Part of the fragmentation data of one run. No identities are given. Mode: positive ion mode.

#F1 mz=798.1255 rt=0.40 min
m/z (Th)     Intensity %
160.0739     100.0
161.0762     12.6
177.1004     16.3
178.1025     2.1
622.0284     17.5

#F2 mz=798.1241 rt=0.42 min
m/z (Th)     Intensity %
160.0741     100.0
161.0771     11.9
177.1005     18.3
622.0287     15.4
623.0351     2.5

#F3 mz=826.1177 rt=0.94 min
m/z (Th)     Intensity %
132.0801     2.7
159.0904     2.6
188.0690     35.6
189.0717     3.6
203.0511     6.4
205.0960     13.2
209.0770     5.4
540.0023     5.4
622.0295     100.0
623.0355     18.4
624.0286     3.2
644.0124     4.2

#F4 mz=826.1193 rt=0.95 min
m/z (Th)     Intensity %
188.0689     28.5
189.0735     8.3
203.0522     2.8
205.0948     16.3
206.1031     2.1
209.0755     8.8
249.0610     2.0
468.2388     2.4
540.0078     2.4
621.9504     2.2
622.0292     100.0
623.0370     16.4
644.0093     3.7
743.7075     2.5

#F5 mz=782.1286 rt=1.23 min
m/z (Th)     Intensity %
144.0790     100.0
145.0825     11.2
161.1060     16.4
162.1086     2.4
622.0278     18.4
623.0245     2.6

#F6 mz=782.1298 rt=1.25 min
m/z (Th)     Intensity %
144.0791     100.0
145.0820     11.2
161.1054     22.6
162.1095     3.5
622.0272     20.2
623.0308     3.6

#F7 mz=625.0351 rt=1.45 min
m/z (Th)     Intensity %
393.9700     2.6
455.9875     2.0
475.9914     2.4
477.9886     4.1
540.0060     11.6
558.0175     3.7
622.0290     100.0
623.0320     19.2

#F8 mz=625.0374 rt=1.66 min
m/z (Th)     Intensity %
393.9696     2.6
455.9867     2.2
475.9925     2.5
477.9890     4.5
540.0050     11.4
558.0154     3.8
622.0288     100.0
623.0313     18.5

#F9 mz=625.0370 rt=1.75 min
m/z (Th)     Intensity %
393.9698     2.8
455.9871     2.2
475.9930     2.7
477.9890     4.4
540.0057     11.9
558.0165     3.8
622.0284     100.0
623.0312     17.8

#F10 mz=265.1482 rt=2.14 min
m/z (Th)     Intensity %
105.0678     7.2
109.0629     5.5
112.1092     7.8
117.0310     18.7
123.0429     25.0
134.0334     4.9
137.0928     4.1
145.0267     100.0
146.0299     5.0
147.0803     4.8
149.0569     17.0
159.1142     4.5
177.0532     84.9
222.1094     6.6

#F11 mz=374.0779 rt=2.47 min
m/z (Th)     Intensity %
117.0307     8.9
135.0402     18.7
143.0016     6.1
145.0274     18.6
163.0370     100.0
164.0412     17.3
170.9943     5.0
185.0099     8.3
197.0379     5.2
215.0511     10.2
359.0704     5.2

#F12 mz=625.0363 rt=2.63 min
m/z (Th)     Intensity %
393.9691     2.6
455.9868     2.1
475.9926     2.7
477.9881     4.3
540.0054     11.4
558.0160     3.9
622.0289     100.0
623.0316     17.6

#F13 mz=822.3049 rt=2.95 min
m/z (Th)     Intensity %
177.0529     100.0
178.0543     7.1
203.0502     6.0
307.0754     4.9
321.0949     6.3
339.1109     6.4
409.1130     5.1
411.1617     19.3
412.1711     6.1
433.1430     48.4
434.1494     11.8
480.1886     5.6
498.1930     5.2
822.3022     9.5

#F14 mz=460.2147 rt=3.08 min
m/z (Th)     Intensity %
179.1021     4.0
225.1125     4.5
280.1483     8.9
298.1596     9.3
327.1441     4.3
345.1467     9.1
361.1492     5.0
414.2106     16.0
442.2030     12.2
458.1966     5.3
460.2159     100.0

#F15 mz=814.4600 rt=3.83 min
m/z (Th)     Intensity %
135.0789     41.0
149.0946     12.1
255.2094     55.5
256.2125     12.4
273.2210     13.5
435.2742     54.7
436.2766     17.6
545.3467     14.1
557.3483     18.5
574.3741     100.0
575.3768     34.8
605.3688     76.7
606.3723     29.7
634.3954     24.1

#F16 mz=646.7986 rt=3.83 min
m/z (Th)     Intensity %
135.0791     43.1
149.0946     36.3
273.2198     12.9
457.2050     100.0
457.7069     58.2
458.2070     15.6
512.2410     29.4
512.7421     16.6
526.7554     51.5
527.2574     32.6
542.2534     16.1
547.7629     15.0
556.7661     34.4
557.2656     19.4

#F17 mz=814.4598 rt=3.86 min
m/z (Th)     Intensity %
135.0783     39.2
149.0934     12.7
255.2096     53.9
256.2141     11.7
273.2212     14.2
435.2736     48.3
436.2786     16.9
545.3441     14.0
557.3474     18.7
574.3730     100.0
575.3796     38.8
605.3688     80.2
606.3723     34.1
634.3965     22.9

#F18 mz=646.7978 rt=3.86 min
m/z (Th)     Intensity %
135.0796     32.3
149.0951     22.9
161.1301     22.0
412.3167     14.3
457.2047     100.0
457.7091     40.1
458.2083     18.2
512.7433     12.8
518.2368     11.7
526.7555     29.6
527.2529     16.9
542.2495     12.7
556.7632     18.2
557.2656     24.3

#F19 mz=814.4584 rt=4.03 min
m/z (Th)     Intensity %
253.1936     9.7
543.3312     10.6
572.3590     27.6
573.3610     10.5
574.3728     11.2
590.3689     26.9
591.3726     10.2
632.3796     14.1
752.4222     97.5
753.4260     44.0
754.4368     44.7
755.4405     17.6
812.4445     100.0
814.4581     64.5

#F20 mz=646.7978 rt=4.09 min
m/z (Th)     Intensity %
457.2053     43.1
457.7067     18.4
526.7548     48.7
527.2565     26.8
535.7602     100.0
536.2624     55.9
536.7629     20.7
556.7655     12.8
565.7715     24.5
566.2715     14.6
592.3853     17.2
616.7875     52.5
617.2888     34.2
646.7979     42.2

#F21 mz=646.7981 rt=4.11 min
m/z (Th)     Intensity %
457.2061     46.7
457.7085     19.8
526.7552     52.6
527.2565     30.0
535.7610     100.0
536.2620     57.8
536.7647     24.9
565.7711     22.2
566.2744     16.6
592.3851     13.9
616.7883     48.2
617.2900     35.6
617.7923     13.3
646.7986     35.6

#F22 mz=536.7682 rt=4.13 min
m/z (Th)     Intensity %
85.0277      10.3
145.0480     13.5
161.1309     29.1
163.0581     9.6
255.2088     15.9
414.3357     25.6
432.3467     15.7
457.2054     100.0
457.7069     58.6
458.2077     14.5
527.7623     92.4
528.2646     57.4
528.7661     20.0
536.7682     18.5

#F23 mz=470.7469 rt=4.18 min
m/z (Th)     Intensity %
140.1056     6.9
145.0470     3.4
162.1261     24.6
347.0936     3.6
391.1849     3.8
414.3353     3.9
432.3457     11.9
433.3485     3.8
452.7367     12.0
453.2375     7.1
461.7415     74.5
462.2433     42.0
462.7440     10.8
470.7465     100.0

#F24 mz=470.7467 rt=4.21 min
m/z (Th)     Intensity %
140.1053     9.5
162.1261     33.7
163.1300     4.8
347.0930     5.1
391.1852     6.4
414.3352     6.5
432.3468     15.3
433.3476     4.0
452.7350     14.5
453.2371     8.9
461.7415     88.6
462.2430     55.5
462.7452     17.0
470.7467     100.0

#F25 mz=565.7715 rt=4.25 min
m/z (Th)     Intensity %
121.0628     10.3
161.1309     12.2
457.2049     42.1
457.7068     20.8
512.2434     9.5
512.7433     7.1
526.7554     32.8
527.2537     26.3
527.7595     7.8
535.7601     100.0
536.2623     59.2
536.7635     15.2
556.7679     9.3
565.7703     17.4

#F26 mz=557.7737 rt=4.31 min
m/z (Th)     Intensity %
145.0476     10.9
149.0942     15.1
161.1309     15.7
255.2083     12.5
273.2203     9.9
414.3356     19.7
457.2054     54.7
457.7062     29.1
474.3572     14.8
519.2530     11.1
527.7632     100.0
528.2645     62.9
528.7657     19.2
557.7750     14.9

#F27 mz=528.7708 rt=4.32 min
m/z (Th)     Intensity %
95.0484      7.1
137.0539     5.9
161.1313     5.5
333.0594     9.6
416.3478     10.3
457.2064     12.8
462.7481     6.0
519.7594     19.3
520.2706     20.2
520.7573     9.1
525.7512     26.0
526.2511     19.4
526.7525     5.7
528.7688     100.0

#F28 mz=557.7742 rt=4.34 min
m/z (Th)     Intensity %
145.0470     12.6
149.0970     15.9
161.1312     13.2
255.2112     17.9
273.2189     11.2
414.3372     19.7
457.2028     52.6
457.7065     21.1
474.3578     21.5
519.2538     14.5
527.7641     100.0
528.2658     54.8
528.7665     19.0
557.7736     15.5

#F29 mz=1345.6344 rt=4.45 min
m/z (Th)     Intensity %
133.0481     2.2
163.0587     6.3
273.2198     4.4
295.1004     8.8
325.1114     3.5
401.3403     5.5
413.3044     4.4
415.3198     100.0
416.3232     27.6
417.3348     10.2
419.3497     4.4
577.3721     12.2
578.3759     5.5
579.3877     3.6

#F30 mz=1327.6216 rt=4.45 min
m/z (Th)     Intensity %
145.0482     10.6
163.0582     19.1
259.0806     9.8
295.1007     27.7
325.1110     14.8
397.3079     10.8
399.3251     11.9
415.3200     100.0
416.3230     27.9
417.3346     75.5
418.3398     21.2
577.3731     18.1
579.3883     25.2
580.3910     9.2

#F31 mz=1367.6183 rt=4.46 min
m/z (Th)     Intensity %
295.1057     9.8
325.1107     9.8
401.3354     6.1
415.3243     17.0
416.3259     12.5
417.3361     31.8
418.3377     13.1
577.3646     10.3
578.3773     11.2
579.3867     7.9
580.3833     6.3
581.4066     5.4
711.4211     5.9
1367.6144    100.0

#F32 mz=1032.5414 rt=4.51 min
m/z (Th)     Intensity %
127.0360     1.5
145.0488     2.8
163.0585     3.0
253.1904     2.6
255.2104     1.2
259.0757     1.3
271.2038     2.0
295.1013     1.8
396.3231     5.9
397.3174     1.9
414.3357     12.6
415.3391     4.7
576.3881     4.5
1032.5409    100.0

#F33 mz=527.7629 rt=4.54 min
m/z (Th)     Intensity %
115.0372     19.5
123.0393     13.1
145.0468     16.5
161.1325     11.6
237.1067     11.4
253.1992     10.7
295.1078     11.8
295.1497     15.5
456.1979     18.5
457.7170     10.9
518.7557     12.1
519.7680     26.9
520.2660     19.4
527.7640     100.0

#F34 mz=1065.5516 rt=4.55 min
m/z (Th)     Intensity %
127.0374     13.6
145.0480     47.6
163.0584     70.8
255.2095     58.5
273.2202     100.0
274.2238     19.9
325.1119     23.0
399.3251     13.5
417.3356     64.6
418.3395     18.8
435.2740     22.7
579.3896     27.0
903.4971     22.8
1065.5519    58.2

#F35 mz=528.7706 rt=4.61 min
m/z (Th)     Intensity %
85.0276      1.6
126.1260     1.6
145.0470     2.4
161.1298     5.0
255.2079     2.5
416.3525     4.8
417.3581     1.8
457.2041     10.2
457.7047     4.9
458.2078     1.7
519.7658     11.0
520.2654     7.5
520.7654     2.7
528.7706     100.0

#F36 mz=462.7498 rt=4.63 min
m/z (Th)     Intensity %
107.0842     3.9
124.1091     4.8
139.0056     6.7
161.1301     9.8
169.0810     4.3
255.2125     8.7
347.0965     4.5
391.1841     19.9
391.6882     7.2
416.3549     16.6
417.3524     5.5
453.7425     16.4
454.2405     12.0
462.7480     100.0

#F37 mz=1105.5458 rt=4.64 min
m/z (Th)     Intensity %
145.0456     2.1
163.0581     3.6
255.2126     1.5
273.2205     3.0
325.1075     1.9
327.1400     2.1
417.3328     2.0
418.3448     1.5
580.3980     1.7
695.1369     1.5
1066.5723    1.9
1067.5623    1.6
1103.5254    4.6
1105.5447    100.0

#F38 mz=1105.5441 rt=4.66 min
m/z (Th)     Intensity %
145.0483     3.0
163.1115     2.0
580.3837     1.9
1103.5454    5.5
1105.5458    100.0

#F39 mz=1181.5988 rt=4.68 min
m/z (Th)     Intensity %
129.0528     32.9
147.0635     57.7
163.0579     19.0
167.1050     14.6
255.2093     44.1
273.2200     100.0
274.2236     21.0
309.1172     30.3
417.3353     68.7
418.3383     19.6
579.3884     16.8
1019.5471    35.2
1020.5452    17.8
1181.5981    63.1

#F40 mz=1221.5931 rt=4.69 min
m/z (Th)     Intensity %
147.0632     2.9
255.2111     1.4
273.2189     4.4
279.1037     2.2
417.3365     3.2
418.3401     2.3
580.3950     1.4
1105.5316    2.2
1106.5488    2.5
1181.5928    2.9
1182.6023    2.3
1183.5791    1.5
1219.5900    2.7
1221.5924    100.0

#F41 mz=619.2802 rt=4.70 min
m/z (Th)     Intensity %
269.9347     4.6
289.9417     5.1
331.9528     11.4
351.9592     8.1
373.9632     4.7
393.9699     22.2
413.9762     13.0
415.9711     15.1
455.9866     16.8
475.9944     20.5
477.9892     40.0
540.0066     100.0
541.0085     8.2
558.0175     36.6

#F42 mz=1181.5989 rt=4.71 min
m/z (Th)     Intensity %
85.0273      18.7
129.0529     37.4
147.0634     64.8
163.0584     20.6
167.1049     18.3
255.2096     49.0
273.2202     100.0
274.2239     21.5
309.1158     27.9
417.3355     67.9
418.3403     21.0
579.3885     16.5
1019.5455    29.6
1181.6001    54.7

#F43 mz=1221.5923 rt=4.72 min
m/z (Th)     Intensity %
147.0627     3.3
272.1145     2.3
273.2231     4.5
417.3436     5.0
579.3874     3.1
580.3906     2.3
1105.5438    6.0
1106.5371    3.4
1221.5923    100.0

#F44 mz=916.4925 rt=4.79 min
m/z (Th)     Intensity %
145.0488     6.4
163.0578     4.3
179.0649     2.5
253.1976     7.8
267.1213     2.1
271.2024     4.2
412.3180     12.3
413.3189     3.8
430.3302     9.8
431.3328     4.4
592.3792     4.1
898.4875     8.5
899.4915     3.1
916.4904     100.0

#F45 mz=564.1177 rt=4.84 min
m/z (Th)     Intensity %
147.0424     19.5
153.0168     29.5
273.0740     100.0
274.0784     19.7
275.0839     3.7
295.0550     22.6
296.0632     4.5
305.0298     4.8
311.0212     24.2
312.0260     4.9
329.0322     25.6
347.0430     20.5
348.0476     5.6
365.0519     11.6

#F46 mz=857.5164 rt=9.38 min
m/z (Th)     Intensity %
123.0412     4.6
181.0814     4.4
184.0713     32.2
209.0766     3.7
223.0917     5.4
237.1098     4.6
265.0099     4.3
283.0182     100.0
284.0205     9.2
575.5024     20.7
576.5078     8.7
597.4874     6.1
601.5167     3.9
857.5134     24.5

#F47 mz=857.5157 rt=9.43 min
m/z (Th)     Intensity %
123.0399     5.9
137.0549     4.5
181.0795     4.3
184.0716     38.6
195.0984     3.5
197.0785     3.8
209.0776     5.2
283.0172     100.0
284.0201     8.1
575.5063     15.1
576.5065     9.4
597.4832     5.4
601.5175     3.5
857.5154     25.4

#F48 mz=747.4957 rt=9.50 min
m/z (Th)     Intensity %
123.0401     31.8
137.0544     27.4
148.9949     100.0
181.0824     25.1
184.0721     34.6
193.0820     16.5
197.0762     29.5
209.0781     24.5
385.1830     18.2
573.4903     18.4
599.5037     34.4
621.4839     82.8
622.4888     34.2
747.4965     69.6

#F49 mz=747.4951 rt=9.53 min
m/z (Th)     Intensity %
123.0403     31.2
137.0552     16.9
148.9951     84.4
184.0708     18.5
197.0781     13.1
209.0788     19.2
237.1086     22.5
385.1804     16.8
573.4854     15.3
599.5043     33.3
600.5062     13.9
621.4858     100.0
622.4902     22.6
747.4954     94.6

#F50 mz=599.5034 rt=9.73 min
m/z (Th)     Intensity %
95.0843      19.2
109.0999     25.2
123.0403     35.3
123.1148     20.6
137.0563     14.6
181.0804     12.9
197.0775     19.3
209.0773     25.0
223.0910     12.6
237.1085     25.8
295.1487     17.0
327.1416     11.9
341.1509     13.5
599.5014     100.0

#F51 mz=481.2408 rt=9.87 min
m/z (Th)     Intensity %
123.0392     31.8
123.0788     25.6
179.0670     29.5
181.0826     31.9
193.0821     20.3
195.0977     26.0
221.1123     19.5
223.0930     18.3
224.1155     33.4
225.1240     27.5
237.1073     30.3
251.1246     19.1
267.1199     19.6
479.2790     100.0

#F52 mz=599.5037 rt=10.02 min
m/z (Th)     Intensity %
81.0681      21.5
95.0839      21.7
109.0992     25.4
121.0996     11.0
123.0406     28.0
123.1151     16.9
149.1309     10.7
209.0763     12.0
237.1089     15.5
263.2340     23.0
295.1484     12.0
311.1442     13.9
341.1530     11.6
599.5020     100.0

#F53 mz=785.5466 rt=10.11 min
m/z (Th)     Intensity %
95.0835      2.7
109.0991     3.6
123.0384     3.4
123.1152     2.9
137.0551     2.6
183.0388     4.3
184.0714     17.2
209.0766     3.1
237.1069     3.1
263.2357     9.2
337.2719     7.0
599.5029     100.0
600.5064     42.1
601.5076     9.4

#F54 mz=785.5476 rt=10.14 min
m/z (Th)     Intensity %
109.1004     3.7
123.0391     4.3
123.1159     4.2
137.0558     4.1
183.0396     6.9
184.0712     19.3
197.0767     3.3
209.0773     3.3
237.1077     3.0
263.2362     10.2
337.2710     6.1
599.5028     100.0
600.5052     41.0
601.5099     10.1

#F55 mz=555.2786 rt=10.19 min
m/z (Th)     Intensity %
123.0395     100.0
137.0557     30.7
179.0650     32.3
181.0825     33.7
195.0968     37.2
197.0766     34.5
209.0774     50.5
223.0928     30.6
237.1085     62.5
251.1230     35.4
267.1177     34.3
293.1359     34.8
295.1490     43.0
311.1459     40.6

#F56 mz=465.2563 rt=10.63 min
m/z (Th)     Intensity %
99.0431      10.9
123.0394     20.2
123.0784     17.3
179.1044     10.6
193.0832     14.3
209.0767     10.3
210.1004     30.9
211.1067     13.5
237.1091     14.6
254.1506     15.6
407.1852     16.8
408.1956     25.3
463.2967     13.3
465.2629     100.0

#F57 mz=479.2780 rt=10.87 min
m/z (Th)     Intensity %
91.0529      12.0
95.0832      7.0
119.0601     8.3
123.0393     13.9
181.0832     11.3
224.1161     43.8
225.1236     30.2
226.1303     13.2
235.0916     6.8
237.1082     10.9
254.1525     11.8
421.1985     11.0
422.2091     13.3
479.2790     100.0

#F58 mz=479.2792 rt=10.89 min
m/z (Th)     Intensity %
91.0524      10.1
119.0578     6.9
123.0409     10.4
123.0791     8.0
181.0843     8.0
224.1161     36.4
225.1232     27.2
237.1080     8.1
254.1524     13.0
303.1467     8.6
374.2210     7.2
421.2018     11.4
422.2087     18.4
479.2797     100.0

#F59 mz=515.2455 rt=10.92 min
m/z (Th)     Intensity %
113.0583     21.4
123.0400     100.0
123.0789     66.3
137.0565     38.6
169.0844     21.2
179.0683     35.7
181.0816     47.2
195.0984     34.0
197.0770     48.1
209.0783     49.8
223.0941     25.0
237.1088     32.4
251.1233     23.9
255.1197     25.2

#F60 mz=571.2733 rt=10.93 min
m/z (Th)     Intensity %
123.0390     100.0
123.0791     63.1
137.0555     91.0
179.0651     51.4
181.0815     65.9
195.0971     71.9
197.0766     98.3
209.0764     73.5
223.0934     52.9
237.1065     52.5
251.1237     56.7
295.1510     66.5
329.1536     55.3
569.4885     68.5

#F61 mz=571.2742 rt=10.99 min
m/z (Th)     Intensity %
123.0400     100.0
123.0782     57.0
137.0546     62.2
179.0658     60.0
181.0816     51.6
193.0806     44.5
195.0980     42.6
197.0776     57.9
209.0771     44.8
237.1084     80.5
253.1031     51.6
311.1458     98.3
329.1594     51.2
569.2891     43.8

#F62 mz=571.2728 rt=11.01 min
m/z (Th)     Intensity %
123.0400     100.0
123.0778     40.8
137.0561     51.4
137.0945     28.1
181.0810     50.8
193.0817     40.9
195.0977     36.5
197.0769     41.9
209.0764     67.0
237.1084     45.2
251.1249     36.7
253.1012     39.4
267.1181     29.7
329.1575     33.6

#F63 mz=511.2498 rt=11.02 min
m/z (Th)     Intensity %
123.0401     22.1
181.0831     14.5
209.0787     16.0
237.1084     18.2
253.2608     16.3
254.2467     92.1
255.2504     16.7
267.1185     13.6
271.2714     13.2
281.2942     18.8
282.2780     100.0
283.2797     17.4
299.3042     19.8
310.3096     15.6

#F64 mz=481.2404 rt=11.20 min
m/z (Th)     Intensity %
91.0511      19.8
111.0784     15.0
123.0399     28.0
123.0782     27.4
137.0557     19.8
181.0844     21.8
193.0803     21.7
224.1170     33.3
225.1236     31.7
235.1309     24.1
237.1084     36.9
265.1006     17.0
479.2778     100.0
481.2411     18.4

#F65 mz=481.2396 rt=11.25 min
m/z (Th)     Intensity %
109.0989     18.7
123.0398     54.8
123.0796     36.6
181.0825     29.8
193.0807     16.1
223.0941     16.1
224.1164     33.5
225.1264     24.7
235.1276     16.2
237.1087     37.7
267.1182     20.3
295.1482     23.8
479.2787     100.0
481.2368     17.7

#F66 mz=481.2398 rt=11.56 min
m/z (Th)     Intensity %
97.0645      24.4
109.0981     28.5
121.0619     30.3
123.0395     39.6
123.0791     56.5
124.0845     29.5
179.0655     40.7
224.1140     29.4
225.1249     28.1
237.1069     49.2
251.1222     23.3
422.2108     31.5
479.2789     100.0
481.2401     24.6

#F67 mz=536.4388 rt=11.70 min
m/z (Th)     Intensity %
119.0837     6.0
123.0395     7.8
123.0794     6.6
133.0989     7.7
157.0998     9.6
183.1150     6.3
193.0829     8.0
195.0973     6.7
237.1066     8.4
251.1252     6.2
281.2932     11.2
282.2775     100.0
283.2798     19.5
299.3051     22.2

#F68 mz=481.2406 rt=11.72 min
m/z (Th)     Intensity %
97.0622      33.0
123.0400     56.5
123.0784     32.2
179.0670     25.1
181.0818     31.9
193.0824     24.6
195.0980     19.0
224.1156     30.9
235.1297     23.3
237.1083     46.1
277.1383     24.2
293.1358     22.6
295.1493     31.5
479.2776     100.0

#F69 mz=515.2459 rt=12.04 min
m/z (Th)     Intensity %
123.0399     100.0
123.0783     26.8
137.0560     50.4
179.0659     27.2
179.1017     22.2
181.0812     41.6
195.0953     22.5
197.0768     50.6
209.0783     44.0
237.1070     56.2
255.1173     27.9
267.1186     27.3
283.1123     29.9
311.1425     27.0

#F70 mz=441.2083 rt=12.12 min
m/z (Th)     Intensity %
121.0602     24.4
123.0401     100.0
137.0554     35.2
179.0657     34.1
181.0820     31.9
193.0818     42.0
195.0968     24.0
197.0768     39.2
209.0755     44.4
223.0901     29.5
235.1298     37.1
237.1078     59.8
251.1230     30.1
311.1438     26.1

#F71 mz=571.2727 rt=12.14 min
m/z (Th)     Intensity %
123.0401     100.0
137.0554     41.1
179.0659     29.9
181.0805     50.5
193.0816     32.1
195.0969     54.8
197.0780     61.1
209.0762     34.7
237.1091     47.9
253.1027     29.3
295.1487     29.1
297.1297     32.6
311.1439     40.8
329.1549     33.8

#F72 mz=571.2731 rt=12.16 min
m/z (Th)     Intensity %
123.0391     100.0
137.0560     83.1
179.0656     34.3
181.0811     53.3
193.0815     42.2
195.0979     42.0
197.0763     54.8
209.0749     40.0
223.0915     42.7
237.1083     70.1
253.1044     31.9
311.1457     52.9
325.1620     38.4
329.1568     33.1

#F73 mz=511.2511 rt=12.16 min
m/z (Th)     Intensity %
123.0397     100.0
165.0497     22.3
177.0877     22.4
179.0664     33.2
181.0811     44.4
193.0816     33.5
209.0768     57.5
223.0928     27.8
237.1087     53.0
251.1233     23.5
253.1031     23.8
267.1178     38.9
311.1464     25.6
509.2595     32.0

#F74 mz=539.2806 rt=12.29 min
m/z (Th)     Intensity %
123.0395     100.0
181.0820     60.1
193.0834     38.0
195.0975     56.5
209.0761     63.8
223.0929     47.5
235.1296     42.1
237.1094     59.7
253.1031     40.4
282.2768     77.8
293.1350     37.0
295.1143     54.9
295.1491     40.3
537.2628     42.4

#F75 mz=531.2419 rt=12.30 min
m/z (Th)     Intensity %
123.0395     100.0
137.0549     40.0
179.0673     24.2
181.0810     43.1
193.0825     24.8
197.0761     55.2
209.0772     43.5
211.0903     19.2
223.0918     19.6
237.1064     26.1
251.1229     26.6
255.1180     22.8
271.1140     23.8
529.4559     29.5

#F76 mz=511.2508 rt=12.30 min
m/z (Th)     Intensity %
123.0401     100.0
137.0546     49.2
179.0667     51.1
181.0799     49.2
193.0821     39.2
197.0772     33.6
209.0764     73.0
223.0909     25.6
237.1090     58.8
251.1229     59.5
265.1400     31.0
267.1185     89.0
509.2571     32.5
511.2545     26.6

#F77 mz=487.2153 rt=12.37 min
m/z (Th)     Intensity %
123.0401     81.6
137.0555     29.7
181.0822     43.8
193.0816     38.9
195.0980     19.2
197.0760     66.6
207.0974     29.4
209.0762     100.0
210.0782     19.5
223.0917     46.7
237.1112     31.8
239.0874     28.0
267.1188     23.1
283.1149     30.0

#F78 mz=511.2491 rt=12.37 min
m/z (Th)     Intensity %
123.0411     69.6
179.1015     41.6
181.0811     51.7
193.0812     56.0
209.0769     100.0
221.1120     34.8
223.0914     34.6
237.1078     74.4
251.1221     41.5
253.1036     48.5
265.1033     45.5
267.1177     75.6
279.1174     36.7
511.2534     38.0

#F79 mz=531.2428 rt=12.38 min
m/z (Th)     Intensity %
123.0399     100.0
137.0552     63.0
179.0663     27.8
181.0822     40.1
195.0956     20.4
197.0766     58.1
209.0761     42.2
223.0942     25.0
237.1073     36.4
255.1180     25.9
267.1205     20.9
271.1124     29.6
283.1137     19.4
529.4340     27.9

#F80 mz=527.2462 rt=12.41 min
m/z (Th)     Intensity %
123.0395     95.0
137.0552     26.6
179.0673     28.1
181.0813     60.7
193.0830     32.0
197.0768     45.6
209.0764     100.0
223.0911     54.5
237.1078     32.7
265.1049     37.9
267.1176     50.0
283.1149     39.1
295.1485     28.1
525.2951     25.2

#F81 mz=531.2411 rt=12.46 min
m/z (Th)     Intensity %
123.0395     100.0
137.0555     46.1
181.0819     38.6
193.0821     24.3
195.0972     27.3
197.0763     41.5
209.0766     33.2
223.0931     22.9
237.1063     31.2
255.1179     24.8
267.1187     22.3
271.1140     22.5
283.1118     23.6
529.4563     23.5

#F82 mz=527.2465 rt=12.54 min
m/z (Th)     Intensity %
123.0401     99.0
137.0556     45.3
165.0516     30.7
179.0661     32.4
181.0815     62.6
193.0819     38.2
195.0968     33.6
197.0752     74.7
209.0764     100.0
223.0941     40.4
237.1078     50.5
267.1195     38.0
283.1126     37.9
295.1483     42.1

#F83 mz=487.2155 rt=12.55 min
m/z (Th)     Intensity %
123.0403     67.6
137.0560     37.7
179.0658     20.3
181.0806     31.0
193.0828     22.5
195.0988     21.0
197.0783     28.6
209.0767     100.0
211.0926     16.7
223.0909     32.3
237.1101     21.5
255.1169     15.7
267.1169     18.4
283.1146     23.0

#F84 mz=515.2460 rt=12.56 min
m/z (Th)     Intensity %
123.0394     100.0
137.0560     47.1
181.0825     37.4
193.0828     31.2
195.0988     26.2
197.0777     52.9
209.0764     45.6
223.0925     24.9
237.1094     45.0
251.1243     24.5
253.1028     25.9
255.1192     26.6
267.1187     27.0
283.1129     25.2

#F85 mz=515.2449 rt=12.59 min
m/z (Th)     Intensity %
123.0398     100.0
137.0559     38.3
179.0650     25.8
181.0826     34.7
193.0817     23.7
195.0977     25.8
197.0776     50.7
209.0765     56.7
223.0921     27.3
237.1069     42.6
251.1240     22.9
255.1192     34.6
267.1177     23.9
283.1113     19.1

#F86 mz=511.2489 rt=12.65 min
m/z (Th)     Intensity %
123.0400     100.0
137.0550     48.7
163.0695     25.5
179.0652     44.8
181.0830     41.0
193.0832     38.1
195.0978     28.6
197.0760     35.9
209.0762     59.8
237.1080     69.3
251.1254     41.5
253.1031     30.2
267.1193     42.0
511.2542     25.5

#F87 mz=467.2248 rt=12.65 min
m/z (Th)     Intensity %
123.0400     100.0
179.0653     36.9
181.0820     42.4
193.0821     53.9
197.0784     28.5
209.0784     78.7
223.0946     49.9
235.1304     46.2
237.1076     77.9
265.1025     36.7
267.1187     28.5
279.1189     31.5
295.1481     28.6
465.2407     58.8

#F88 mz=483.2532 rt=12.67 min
m/z (Th)     Intensity %
123.0395     100.0
137.0551     52.5
179.0659     35.9
181.0813     42.7
193.0811     51.7
195.0975     30.2
209.0775     45.1
223.0925     47.1
235.1299     28.5
237.1075     85.9
251.1218     39.8
293.1350     27.0
295.1501     37.3
481.2433     27.2

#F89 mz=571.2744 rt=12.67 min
m/z (Th)     Intensity %
123.0396     100.0
137.0553     62.7
179.0673     44.7
181.0807     36.6
193.0823     29.8
195.0960     32.7
197.0770     56.0
209.0766     62.2
223.0931     30.6
237.1078     60.7
267.1203     28.0
311.1483     29.9
329.1545     36.2
569.2896     34.3

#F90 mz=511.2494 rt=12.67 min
m/z (Th)     Intensity %
123.0397     100.0
165.0506     27.5
179.0652     26.9
193.0809     29.4
195.0970     27.1
197.0771     35.3
209.0786     55.1
223.0909     47.0
237.1086     72.9
251.0884     23.3
251.1238     40.1
267.1176     36.3
295.1488     24.6
509.2588     23.3

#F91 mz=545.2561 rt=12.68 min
m/z (Th)     Intensity %
123.0402     100.0
137.0560     52.5
165.0503     28.9
181.0819     32.6
193.0813     38.3
195.0971     24.5
197.0759     59.4
209.0764     95.9
211.0925     31.1
223.0933     26.9
237.1069     36.0
267.1198     51.4
283.1158     34.6
311.1456     24.0

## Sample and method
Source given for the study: food metagenome
Acquired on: maXis
Study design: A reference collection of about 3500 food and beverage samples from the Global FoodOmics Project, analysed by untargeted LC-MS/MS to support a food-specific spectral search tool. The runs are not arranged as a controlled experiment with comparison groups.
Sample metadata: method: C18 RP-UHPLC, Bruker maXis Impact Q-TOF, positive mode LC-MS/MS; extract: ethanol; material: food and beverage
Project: Global Foodomics dataset 3500
